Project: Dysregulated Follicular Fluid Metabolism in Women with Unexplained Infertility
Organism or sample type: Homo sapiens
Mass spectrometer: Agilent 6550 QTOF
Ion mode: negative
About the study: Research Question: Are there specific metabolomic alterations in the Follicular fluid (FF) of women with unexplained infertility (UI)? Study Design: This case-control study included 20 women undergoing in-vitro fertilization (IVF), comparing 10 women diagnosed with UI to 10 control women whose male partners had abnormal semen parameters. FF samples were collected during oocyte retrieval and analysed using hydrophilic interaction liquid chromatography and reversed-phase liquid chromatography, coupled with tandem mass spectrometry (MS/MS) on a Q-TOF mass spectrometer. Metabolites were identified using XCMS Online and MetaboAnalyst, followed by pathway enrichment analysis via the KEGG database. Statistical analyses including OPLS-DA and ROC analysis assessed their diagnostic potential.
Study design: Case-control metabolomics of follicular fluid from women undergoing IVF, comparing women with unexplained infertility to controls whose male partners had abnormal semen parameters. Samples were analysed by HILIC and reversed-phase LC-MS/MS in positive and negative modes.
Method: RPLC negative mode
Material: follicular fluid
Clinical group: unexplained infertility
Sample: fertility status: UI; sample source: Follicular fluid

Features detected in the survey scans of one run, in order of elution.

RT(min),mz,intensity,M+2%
19.36,276.983,3.8e2,-
19.37,210.894,1.1e3,-
19.37,256.817,7.4e2,-
19.37,216.917,7.3e2,-
19.37,228.955,6.7e2,-
19.37,224.991,4.7e2,-
19.37,310.910,4.3e2,-
19.39,272.901,1.1e3,-
19.39,217.842,6.6e2,-
19.39,180.853,5.9e2,-
19.39,103.916,4.6e2,-
19.39,220.976,4.5e2,-
19.39,116.947,3.4e2,-
19.41,296.944,6.9e2,-
19.41,171.015,4.9e2,-
19.41,178.989,4.8e2,-
19.41,135.891,4.8e2,-
19.41,157.905,4.4e2,-
19.41,232.980,4.3e2,-
19.41,246.991,2.9e2,-
19.42,192.985,1.1e3,-
19.42,229.868,4.4e2,-
19.42,208.842,4.4e2,-
19.42,268.978,3.3e2,-
19.42,110.922,2.9e2,-
19.44,279.851,5.8e2,-
19.44,315.827,5.1e2,-
19.44,137.021,3.7e2,-
19.46,159.842,9.0e2,-
19.46,204.953,6.4e2,-
19.46,115.917,5.9e2,-
19.51,268.905,5.5e2,-
19.51,162.993,5.2e2,-
19.51,210.837,5.2e2,-
19.52,210.945,5.1e2,-
19.52,214.849,4.6e2,-
19.52,246.997,3.0e2,-
19.52,208.977,3.0e2,-
19.52,271.902,2.8e2,-
19.54,348.881,7.3e2,-
19.54,332.909,6.9e2,-
19.54,165.833,5.8e2,-
19.54,244.982,3.8e2,-
19.54,112.919,3.4e2,-
19.56,178.972,7.9e2,-
19.56,168.987,5.9e2,-
19.56,228.986,4.1e2,-
19.56,214.990,3.9e2,-
19.56,317.825,3.2e2,-
19.57,228.956,5.8e2,-
19.57,278.936,4.2e2,-
19.57,202.990,3.5e2,-
19.59,200.956,5.4e2,-
19.59,236.794,3.6e2,-
19.61,144.987,4.6e2,-
19.61,114.931,4.3e2,-
19.61,258.759,4.3e2,-
19.62,180.985,1.0e3,-
19.62,312.903,6.1e2,-
19.62,142.989,5.4e2,-
19.62,340.996,4.6e2,-
19.62,202.915,4.5e2,-
19.64,264.777,9.9e2,-
19.64,230.983,7.6e2,-
19.64,218.983,5.2e2,-
19.64,212.848,5.2e2,-
19.64,202.823,4.8e2,-
19.64,214.919,4.7e2,-
19.64,181.835,4.0e2,-
19.64,171.015,3.6e2,-
19.68,178.954,6.9e2,-
19.68,242.978,6.4e2,-
19.68,210.837,5.8e2,-
19.68,262.990,4.0e2,-
19.68,288.983,3.7e2,-
19.68,175.836,3.4e2,-
19.68,111.001,3.1e2,-
19.71,265.844,6.8e2,-
19.71,263.846,5.2e2,-
19.71,320.736,4.3e2,-
19.71,302.982,3.0e2,-
19.73,160.911,9.4e2,-
19.73,202.798,6.5e2,-
19.73,288.871,3.7e2,-
19.73,212.992,3.0e2,-
19.75,280.979,5.4e2,-
19.75,264.986,5.3e2,-
19.75,256.759,5.1e2,-
19.75,235.927,4.3e2,-
19.76,200.916,1.1e3,-
19.76,192.880,7.4e2,-
19.76,200.959,6.2e2,-
19.76,258.994,3.6e2,-
19.76,151.916,2.9e2,-
19.78,168.830,9.6e2,-
19.78,284.262,4.4e2,-
19.78,123.004,3.5e2,-
19.78,215.863,3.3e2,-
19.80,194.985,5.9e2,-
19.80,298.898,2.8e2,-
19.81,254.930,1.4e3,-
19.81,140.952,6.4e2,-
19.81,256.946,4.9e2,-
19.83,238.889,4.5e2,-
19.85,266.795,7.0e2,-
19.85,252.895,5.6e2,-
19.85,228.983,5.5e2,-
19.85,182.983,4.2e2,-
19.85,228.958,4.2e2,-
19.85,306.993,3.3e2,-
19.86,232.924,8.4e2,-
19.86,179.855,4.8e2,-
19.90,204.951,6.1e2,-
19.90,276.985,4.4e2,-
19.91,218.983,5.8e2,-
19.91,306.930,5.6e2,-
19.93,136.860,5.4e2,-
19.93,142.989,4.5e2,-
19.93,271.903,3.6e2,-
19.95,253.820,7.9e2,-
19.95,152.876,6.5e2,-
19.95,262.989,4.2e2,-
19.96,158.917,9.0e2,-
19.96,159.856,6.3e2,-
19.96,260.925,6.1e2,-
19.96,148.945,4.2e2,-
19.96,158.982,4.2e2,-
19.98,134.863,1.2e3,-
19.98,208.899,1.0e3,-
19.98,103.917,5.8e2,-
19.98,254.981,5.5e2,-
19.98,235.924,4.0e2,-
20.00,177.840,7.4e2,-
20.00,332.912,6.9e2,-
20.00,144.941,6.4e2,-
20.00,250.896,4.7e2,-
20.00,202.914,3.5e2,-
20.01,254.933,1.6e3,-
20.01,232.920,1.2e3,-
20.01,186.869,7.5e2,-
20.01,266.797,6.4e2,-
20.01,202.797,6.1e2,-
20.01,186.991,5.0e2,-
20.01,208.840,4.7e2,-
20.01,261.808,4.5e2,-
20.01,133.883,4.4e2,-
20.01,191.812,3.7e2,-
20.03,180.969,1.4e3,-
20.03,158.947,1.3e3,-
20.03,180.983,1.1e3,-
20.03,165.833,7.5e2,-
20.03,266.792,6.3e2,-
20.03,128.992,4.6e2,-
20.03,254.768,4.4e2,-
20.03,209.830,4.3e2,-
20.03,204.953,4.0e2,-
20.03,264.982,3.9e2,-
20.03,196.932,3.0e2,-
20.05,236.925,6.6e2,-
20.05,296.900,5.9e2,-
20.05,331.910,5.6e2,-
20.05,178.854,5.0e2,-
20.05,236.974,4.5e2,-
20.06,166.919,1.1e3,-
20.06,256.763,6.3e2,-
20.06,244.978,5.4e2,-
20.06,272.991,3.4e2,-
20.06,286.989,3.4e2,-
20.06,210.996,3.2e2,-
20.10,172.922,1.5e3,-
20.10,180.854,6.6e2,-
20.10,296.904,6.4e2,-
20.10,278.936,3.8e2,-
20.10,181.832,2.7e2,-
20.11,236.892,5.2e2,-
20.11,196.939,3.7e2,-
20.11,229.870,3.6e2,-
20.11,175.836,3.3e2,-
20.11,378.994,2.5e2,-
20.13,170.826,7.6e2,-
20.13,170.983,6.4e2,-
20.13,121.026,5.8e2,-
20.13,270.795,5.7e2,-
20.13,260.922,5.6e2,-
20.13,168.986,4.5e2,-
20.15,154.988,6.5e2,-
20.15,185.872,6.4e2,-
20.15,286.874,5.0e2,-
20.15,276.989,4.5e2,-
20.15,209.827,4.1e2,-
20.15,126.999,3.8e2,-
20.15,250.989,2.9e2,-
20.16,172.925,1.3e3,-
20.16,154.946,1.3e3,-
20.16,280.979,5.2e2,-
20.16,317.824,4.0e2,-
20.20,268.794,8.8e2,-
20.20,179.838,8.5e2,-
20.20,265.840,5.0e2,-
20.20,137.021,4.7e2,-
